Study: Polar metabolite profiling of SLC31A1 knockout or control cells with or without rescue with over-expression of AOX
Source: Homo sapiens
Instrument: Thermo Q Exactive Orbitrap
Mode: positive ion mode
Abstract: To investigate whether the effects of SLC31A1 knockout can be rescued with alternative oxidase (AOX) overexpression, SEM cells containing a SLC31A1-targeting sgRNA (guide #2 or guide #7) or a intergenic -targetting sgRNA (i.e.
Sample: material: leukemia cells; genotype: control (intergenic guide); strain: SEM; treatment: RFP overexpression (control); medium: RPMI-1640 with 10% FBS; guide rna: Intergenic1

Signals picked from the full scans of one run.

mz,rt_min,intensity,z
398.080,9.57,6.2e5,-
139.055,9.57,6.1e5,-
710.112,9.57,5.2e5,1
86.096,9.57,5.0e5,-
114.091,9.57,4.1e5,-
166.026,9.57,3.9e5,-
688.129,9.60,3.7e6,1
399.143,9.60,2.5e6,1
131.118,9.60,1.6e6,1
134.045,9.60,1.5e6,1
176.103,9.60,7.5e5,-
159.076,9.60,6.3e5,-
691.132,9.60,6.0e5,-
505.069,9.62,2.8e7,1
508.072,9.62,3.1e6,1
184.084,9.65,1.5e6,-
184.086,9.65,1.1e6,-
184.089,9.65,3.5e5,-
83.060,9.70,1.0e6,-
527.051,9.70,7.2e5,1
173.021,9.75,6.8e5,-
136.061,9.77,6.9e5,-
250.092,9.77,6.5e5,-
185.071,9.80,7.4e5,-
611.097,9.80,7.0e5,1
88.076,9.80,4.0e5,-
230.066,9.82,7.7e6,1
428.035,9.85,2.8e7,1
855.057,9.85,1.6e6,1
104.107,9.85,6.2e5,-
189.196,9.85,3.9e5,-
136.062,9.87,1.8e6,1
642.029,9.87,3.8e5,1
491.032,9.87,3.5e5,1
166.071,9.90,3.0e7,1
192.050,9.90,1.1e6,1
450.017,9.90,9.8e5,1
83.060,9.90,8.0e5,-
348.069,9.90,6.1e5,-
120.065,9.90,6.0e5,-
